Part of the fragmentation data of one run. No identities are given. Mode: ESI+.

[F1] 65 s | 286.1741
strong (>30%): 153.0410
medium (5-30%): 110.0359 116.0713 136.0152 141.1021 154.0229 155.0229 175.1197 215.1339
weak (<5%): 81.0092 84.0441 110.0715 111.0598 120.0683 121.0582 124.0761 126.0558 129.1082 130.0632 131.0907 133.0274 136.0748 158.0903 162.0523 170.0833 172.0592 181.0003 181.0985 187.1078 190.0572 191.0869 195.0826 216.1413 250.0900 267.1470 269.1052

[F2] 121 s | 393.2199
strong (>30%): 164.1072 212.1276 230.1374
medium (5-30%): 84.0796 86.0980 96.0384 98.0056 98.0972 118.0593 120.0824 126.0541 129.0975 131.0734 137.0676 144.0624 151.0461 159.1128 162.0567 168.1020 170.1208 171.0765 175.1353 176.0818 194.1158 196.0953 196.1346 198.0759 203.0595 212.1013 226.1068 231.1411 252.1207 291.1694 309.1778 311.1898 357.2104

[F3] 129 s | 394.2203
strong (>30%): 196.0965 216.1223 230.1377 231.1703 309.1784 339.1867 357.1988
medium (5-30%): 120.0802 130.0535 132.1021 150.0907 156.0712 164.1046 182.1173 196.1274 198.1144 209.1307 210.1122 212.1270 232.1720 234.1323 235.1068 243.1350 245.0981 251.1490 263.1447 263.1679 279.1360 293.1473 310.1728 317.1113 339.1522 358.2048 359.1195 375.1748 375.2132

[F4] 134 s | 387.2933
strong (>30%): 84.0821 183.1513 188.0688
medium (5-30%): 84.0464 86.0951 102.0514 110.0709 112.1149 120.0800 129.1025 129.1361 130.0880 138.0575 138.1299 141.0667 144.0826 146.0611 148.0793 155.0806 157.0939 159.0815 162.0518 168.0618 170.0612 175.1225 175.1402 189.0740 211.1244 211.1533 212.1039 226.1203 228.2065 255.0983 264.1236 271.0968 274.2120

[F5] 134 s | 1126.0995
strong (>30%): 188.0707 205.0955
medium (5-30%): 189.0734 206.0999 922.0036
weak (<5%): 146.0568 190.0712 204.0817 205.0616 343.2345 402.2321 455.1397 501.3111 502.2810 536.2483 571.3615 679.3092 807.3086 852.4148 923.0267

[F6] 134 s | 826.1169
strong (>30%): 188.0704 622.0270
medium (5-30%): 205.0950 623.0308
weak (<5%): 189.0746 204.0952 217.0913 272.1197 326.1515 337.1398 345.1760 357.2121 430.1967 431.1684 575.7952 588.2493 642.2487 823.3588

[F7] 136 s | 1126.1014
strong (>30%): 188.0695 205.0945
medium (5-30%): 189.0736 206.0977 261.1443 922.0142 923.0020
weak (<5%): 73.0740 104.0202 115.0388 132.0767 203.1403 332.1495 406.1927 445.2256 480.1680 496.1763 519.2779 550.2455 611.0253 657.3886 683.2438 712.3593 761.3661 869.5543

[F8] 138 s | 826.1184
strong (>30%): 188.0712 622.0246
medium (5-30%): 189.0745 205.0951 623.0300
weak (<5%): 96.0421 146.0644 147.0618 171.1539 201.0878 232.0898 243.1250 315.1828 322.1290 335.1097 343.1985 352.0339 355.1856 357.0973 366.1408 373.1235 374.0868 377.1719 402.1725 430.1220 504.6717 513.2830 555.1293 579.2438 595.3120 624.0267 648.2877 754.2963 818.6335

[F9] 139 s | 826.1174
strong (>30%): 188.0706 622.0281
medium (5-30%): 189.0729 205.0944 234.0946 623.0270
weak (<5%): 110.0543 112.0900 144.0693 147.0637 152.0539 157.0324 160.0862 216.0882 240.0845 245.0733 265.0965 271.0842 288.1399 296.1491 303.0922 316.1586 324.0745 391.2151 413.2040 416.1368 442.1716 442.2178 450.2113 462.0972 511.3136 524.2960 549.1909 621.9263 624.0449 824.3925

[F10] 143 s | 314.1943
strong (>30%): 84.0824 110.0720 116.0689 129.1032 136.0758 147.1135 213.1221 244.1610
medium (5-30%): 111.0766 120.0823 130.0851 136.0368 152.1043 155.0476 156.0787 167.0822 169.1335 171.1149 175.1177 180.0888 183.1119 185.1620 187.1417 197.1258 212.1185 214.1266 215.1439 216.1210 217.0825 226.1550 245.1665 255.1398 272.1737 283.1428 295.1682 297.1771

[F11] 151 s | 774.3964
strong (>30%): 244.1649 774.3920
medium (5-30%): 112.0485 144.0701 147.1089 171.0718 177.0604 184.0711 201.0878 202.0817 226.1552 230.1013 283.1154 284.1590 331.1990 332.1925 343.1630 368.1424 388.2220 401.1618 416.2218 419.1805 421.1854 426.1928 432.2362 447.2033 489.2639 545.3236 587.2211 588.2245 654.3117 738.3492 757.3654 771.3292 771.3981 772.3768

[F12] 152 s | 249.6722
strong (>30%): 86.0978 158.0916 175.1179
medium (5-30%): 110.0714 112.0868 116.0717 130.0950 140.0828 157.1074 176.1196 185.1024 195.1139 212.1353 213.1217 230.1014
weak (<5%): 84.0487 91.0581 99.0913 114.1054 120.0750 121.0409 127.0845 129.0984 130.0689 131.1292 136.0549 138.0691 139.0930 141.1134 143.0784 144.0611 151.1194 152.0644 230.1450 235.1170 248.1151

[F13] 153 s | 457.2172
strong (>30%): 129.1017 136.0769 230.1400 373.1766 403.1851 421.1932 439.2064
medium (5-30%): 84.0821 110.0712 120.0825 147.1136 155.0819 156.0748 169.0937 173.0925 173.1271 185.0883 186.1267 187.1060 196.1288 197.1359 201.1215 212.1236 214.1173 215.1324 227.1053 229.1581 239.1347 240.1378 244.0944 244.1200 260.0934 295.1649 313.1408 374.1768 422.1992

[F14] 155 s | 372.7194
strong (>30%): 86.0979 130.0519 147.0771 147.1143 173.1286 175.1171 199.1790 244.1602
medium (5-30%): 84.0462 84.0819 110.0740 116.0724 120.0828 129.1017 130.0855 133.0644 143.1202 158.0900 159.0785 159.1068 183.1110 187.1018 187.1417 197.1258 199.1040 200.1849 209.0987 226.1109 227.1045 227.1727 230.1374 243.1325 258.1451 260.1561 274.1155 286.1532

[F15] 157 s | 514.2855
strong (>30%): 197.1264 199.1066 217.1150
medium (5-30%): 102.0557 110.0700 120.0791 126.0571 129.1034 153.1012 169.0954 169.1326 171.1109 173.1260 181.0994 185.0893 187.1095 209.0896 213.1214 215.1362 218.0961 218.1208 225.1214 226.1201 240.1368 241.0793 251.1000 254.1498 257.1100 270.1397 298.1747 299.1749 300.1498 318.1641 319.1734 415.2203 514.2868

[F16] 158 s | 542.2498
strong (>30%): 223.1045 251.0998
medium (5-30%): 120.0824 129.1014 130.0503 136.0780 147.1131 182.0791 183.1480 185.1261 186.0824 187.1069 195.0848 199.1114 203.1047 213.0906 215.1356 217.1160 225.1153 229.1197 243.1384 244.1250 244.1694 245.1021 252.0968 261.1486 262.1340 299.1621 314.1405 314.1682 324.1469 338.1650 355.1703 460.1862 489.2031 540.2506

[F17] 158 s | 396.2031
strong (>30%): 120.0814 136.0759 187.1073 249.1213
medium (5-30%): 96.0467 110.0670 116.0687 127.0846 128.1124 129.1037 130.0875 147.1140 169.0963 175.1183 182.0788 199.1073 200.1277 202.0788 204.1095 211.1435 213.0868 214.1194 215.1391 216.1239 219.0765 225.1229 226.1153 230.1416 231.1005 233.1470 237.1218 275.1580 277.1192 298.1000 310.1794 341.1479

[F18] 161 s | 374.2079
strong (>30%): 86.0973 110.0725 129.1017 136.0753 143.1166 147.1114 173.1264 175.1206 183.1117 197.1269 199.1780 200.1811 261.1432
medium (5-30%): 84.0848 102.0522 130.0516 130.0852 156.0765 157.0973 158.0940 159.1154 185.1308 185.1648 188.0691 199.1117 201.1164 215.1334 218.1022 225.0907 227.1775 229.1125 230.1405 244.1301 267.1042 276.1473 279.1315

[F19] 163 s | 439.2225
strong (>30%): 110.0711 143.1174 215.1381 267.1075
medium (5-30%): 129.1017 130.0864 136.0757 144.1222 147.1099 156.0764 171.1124 173.1300 175.1165 187.1068 195.0739 199.1071 207.1130 213.1198 216.1389 217.0797 221.1002 227.1001 235.1142 239.1135 249.0975 263.1035 265.1153 334.1844 352.1992 354.1682 356.1436 378.1413 396.1490 424.1440 437.1797 437.2388

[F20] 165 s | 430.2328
strong (>30%): 86.0982 110.0717 120.0827 129.1025 130.0883 141.0662 143.1165 147.1128 158.0937 159.0782 159.1122 169.0640 169.1313 171.1102 173.0940 175.1209 185.1278 185.1636 186.0877 186.1249 187.0717 187.1061 187.1458 197.1287 201.0866 201.1229 215.1363 217.1196 227.1002 229.1547 243.1330
medium (5-30%): 101.0734 116.0693 136.0750 155.0826 219.1378

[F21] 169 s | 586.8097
strong (>30%): 162.0523 187.1080 208.0588 378.2012
medium (5-30%): 101.0716 116.0726 129.0984 130.0814 136.0748 147.0775 147.1150 159.0777 169.0992 185.1257 190.0462 207.1116 215.1072 217.0767 228.1720 235.1144 243.1301 244.1253 244.1611 247.1031 279.1351 311.1027 327.2123 343.1622 344.1475 357.1699 372.1795 378.1663 379.1666 544.7919 549.2860 560.2928

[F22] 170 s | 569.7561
strong (>30%): 160.0800 205.0983 215.1388 356.1907 489.2668
medium (5-30%): 104.0548 129.1039 156.0731 175.1188 187.1045 201.1205 203.1014 208.0581 213.0896 215.0803 216.1405 219.0795 229.1292 231.0930 233.0947 234.0973 237.0876 244.1309 257.1226 272.1714 286.1004 318.1307 328.1957 343.2136 344.1219 345.1275 354.1376 357.1902 366.1460 490.2563 542.7368

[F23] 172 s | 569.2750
strong (>30%): 215.1380 257.1238 356.1918
medium (5-30%): 136.0713 157.0971 162.0535 187.1078 189.0856 197.1269 201.1216 205.0999 208.0593 211.1014 213.1257 215.0831 216.1414 228.1341 229.1237 230.1095 231.0969 233.0954 234.1466 244.1338 258.1422 285.1555 311.1619 328.1964 342.1976 344.1258 357.1977 359.2269 384.2219 457.2188 458.2285 489.2682 569.2716

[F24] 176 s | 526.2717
strong (>30%): 173.1277 201.1219
medium (5-30%): 86.0956 129.1036 136.0725 169.0956 174.1292 218.1470 223.1066 226.1180 270.1443 288.1578 319.1915 487.2838 488.2988
weak (<5%): 101.0705 127.0849 147.1134 162.0874 181.0980 187.1056 212.1015 229.1080 229.1580 230.0772 230.1209 231.1004 242.1540 243.1297 258.1371 300.1554 301.1469 365.1404 434.2072 445.1873 472.2070

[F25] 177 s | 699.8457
strong (>30%): 229.1548 699.8444
medium (5-30%): 129.1049 230.1522 357.2487 697.3538
weak (<5%): 86.0979 156.0773 159.0765 172.1102 175.1192 203.1028 204.0826 215.1383 231.1415 243.1362 247.1135 300.1252 314.1352 330.1739 360.1195 410.1796 429.2076 458.1920 469.2338 486.1565 486.2126 498.2475 503.2168 540.2837 588.2557 640.2547 646.2679 682.3260 696.3503 697.8311

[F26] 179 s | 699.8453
strong (>30%): 229.1527
medium (5-30%): 129.1016 215.1382 229.1157 230.1580 458.2209 697.3251 698.3082 699.8437
weak (<5%): 169.0966 187.1044 203.0987 205.0975 215.0990 228.1317 231.1040 231.1544 242.1745 252.1074 293.1138 295.1277 311.1674 318.1211 342.1206 356.1856 359.1880 414.1657 438.1888 473.2037 533.2383 613.3170 616.2584 679.3226 696.3841 697.2710 697.3766

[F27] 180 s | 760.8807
strong (>30%): 342.1275 360.1382 413.1665 414.1639 431.1776 444.2435 759.3641
medium (5-30%): 201.1236 203.1033 213.1237 228.1293 230.1134 233.1489 240.1302 241.0815 285.1563 317.1275 343.1266 359.1188 366.1260 372.1689 387.1479 410.1827 412.1617 432.1787 433.1859 469.2418 599.2693 612.3344 670.3077 685.3845 757.3644 757.4177 757.4607 758.3426 758.3918

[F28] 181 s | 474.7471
strong (>30%): 86.0984 102.0563 116.0713 120.0807 129.1043 136.0752 143.0825 143.1195 147.0757 147.1121 157.0982 171.0756 171.1120 173.1283 175.1155 182.0816 185.0908 187.1068 188.1035 198.0858 199.0751 201.1224 212.1001 213.0880 215.1362 216.1006 217.0760 229.1161 231.1722 234.1243 243.1338 244.0914 246.1375 263.1406 299.1366
medium (5-30%): 159.0780

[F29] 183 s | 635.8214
strong (>30%): 147.1128 186.0851 201.1217 215.1379 260.1941 279.1338 304.1116 375.2230 402.1609 403.1591 417.1977 445.2374 471.1892 530.2735 585.3583 635.8223
medium (5-30%): 141.0638 169.0556 187.1085 217.0817 243.1082 244.1661 247.1217 260.0823 274.1026 312.1472 399.1820 418.1952 454.1606 516.2490 583.2527 586.3636 618.2860 632.3173 633.3317 634.2975

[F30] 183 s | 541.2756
strong (>30%): 187.1432 215.1375
medium (5-30%): 86.0972 129.1038 130.0882 136.0757 143.1195 147.1146 187.1045 188.1456 197.1312 200.1366 201.0897 201.1209 213.0871 216.1393 217.1220 227.1049 228.1308 242.1539 243.1339 244.1273 245.0770 258.1466 260.1948 265.1210 275.1685 276.1324 278.1136 293.1125 315.1266
weak (<5%): 169.1335 171.1117 197.0877 229.0962 251.1007

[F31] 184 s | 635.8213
strong (>30%): 147.1118 235.1069 243.1066 260.1934 263.1001 375.2199 635.8257
medium (5-30%): 169.0584 186.0860 187.1050 189.0929 201.1243 203.0659 204.1312 216.0976 228.1323 244.0913 244.1230 249.1209 263.1394 318.1387 331.1211 333.1751 357.1444 392.1632 402.1458 417.1992 471.1968 485.2658 582.2184 585.3473 586.3813 618.2937 632.3245 633.3397 634.2901

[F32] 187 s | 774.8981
strong (>30%): 342.1284 413.1640 431.1766
medium (5-30%): 187.1133 201.1182 203.0985 213.1218 217.0860 229.1531 230.1176 240.1306 260.1565 316.1100 343.1280 360.1366 385.2444 412.2057 414.1708 430.1328 432.1836 514.1347 522.2256 533.2603 539.2811 586.3086 599.2628 640.3631 646.3339 670.2954 671.3165 724.3260 771.3891 771.4802 772.3719 772.4447 773.3282

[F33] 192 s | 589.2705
strong (>30%): 157.1331 185.1275
medium (5-30%): 86.0990 129.0994 130.0855 147.1126 173.1274 187.1051 197.1261 201.1211 209.1034 213.1577 215.1381 229.1165 229.1496 243.1341 249.1057 284.1952 327.2042 329.1920 330.1606 341.1843 342.1978 346.1758 358.1581 360.0992 360.1318 371.1861 372.1801 373.1690 387.2229 471.2563 571.3244 586.3196 587.3354 589.2785

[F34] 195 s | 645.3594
strong (>30%): 185.1644 213.1590 300.1537 328.1853 399.2223
medium (5-30%): 133.0611 157.1330 185.1281 186.1662 187.0694 201.1194 214.1620 215.1377 229.1175 229.1515 239.1731 246.1433 272.1609 284.1977 286.1368 301.1557 329.1886 371.2285 385.2427 400.2235 413.2370 414.2346 432.2095 484.3105 485.3118 512.3069 645.3564
weak (<5%): 86.0984 204.1344 228.1323 275.1662

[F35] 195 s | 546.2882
strong (>30%): 136.0763 187.1050 201.1210 215.1394 226.1178 229.1543
medium (5-30%): 129.1009 155.0792 157.1352 171.1135 185.1271 185.1624 186.0919 187.0727 197.1282 200.1373 203.0992 215.1047 216.1401 217.0800 227.1747 228.1309 229.1148 230.0782 231.0990 243.1334 247.1302 261.1200 298.1424 300.1238 300.1521 316.1524 361.1718 429.1924 431.2328 546.2938

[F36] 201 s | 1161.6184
strong (>30%): 1161.6184
medium (5-30%): 563.2960
weak (<5%): 168.0698 204.0909 215.1451 287.1371 318.1356 326.1785 348.0709 374.2359 383.2221 399.1687 459.3087 542.2471 573.3170 574.2480 599.3422 617.3250 634.2892 651.3402 681.3275 690.3488 709.3777 757.4091 781.4075 783.3796 799.4167 801.3744 823.3887 888.4522 1037.0104 1083.8647 1091.0035 1103.8696 1158.6271 1159.1061

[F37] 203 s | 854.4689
strong (>30%): 555.2829 651.3431 668.3708
medium (5-30%): 132.1003 147.0797 169.0999 187.0662 187.1097 201.1202 203.1039 215.1380 227.1761 229.1171 229.1637 285.1287 306.1688 314.1493 328.1715 356.1914 410.2037 426.1965 427.2280 442.1972 467.2217 469.2771 527.2927 527.3100 538.2577 539.2761 556.2844 557.3475 623.3495 669.3733 851.4186 852.3943 854.4780

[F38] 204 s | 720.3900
strong (>30%): 101.0725 297.1527 396.2244 483.2541 566.2997 718.3652 720.3961
medium (5-30%): 102.0540 169.0976 173.1233 186.0863 187.1078 200.1365 201.1221 215.1375 226.1194 229.1532 233.0915 298.1568 299.1686 300.1584 325.1791 326.1866 368.2314 373.1656 397.2251 442.2655 484.2600 489.2437 519.2476 584.2973 587.2648 629.3497 704.3341 717.3535 717.4246

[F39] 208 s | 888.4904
strong (>30%): 888.4974
medium (5-30%): 86.0969 136.0749 175.1174 187.1107 203.1430 213.1225 215.1367 227.1019 229.1559 231.1002 234.1236 243.1265 249.1260 286.1224 300.1449 302.1163 355.1571 357.1747 362.2072 384.2237 386.2016 390.2082 397.2227 401.2375 425.1599 460.2217 472.2229 499.2841 525.2545 544.2668 550.2245 645.3430 647.3217 669.2912 700.2825

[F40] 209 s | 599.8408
strong (>30%): 120.0802 127.0860 129.1050 147.1114 155.0822 159.0772 171.1134 201.1208 215.1385 229.1541 240.0979 248.1601 313.1489 441.2671 492.2889 492.7946 520.8033 521.3003 590.8312
medium (5-30%): 86.0989 136.0732 187.1086 198.0911 242.1138 245.1075 252.1308 272.1651 282.1834 295.1390 323.2010 342.2025 357.1658 357.2052 371.2276 441.7731 598.2883

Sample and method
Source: Mus musculus
Acquired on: maXis 4G
Study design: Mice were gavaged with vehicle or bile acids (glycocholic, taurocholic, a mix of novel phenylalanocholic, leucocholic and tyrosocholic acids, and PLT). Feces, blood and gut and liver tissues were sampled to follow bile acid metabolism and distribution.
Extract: methanol-water (7:3)
Treatment: glycocholic acid gavage
Material: caecum
Title: Bile acids gavage experiment
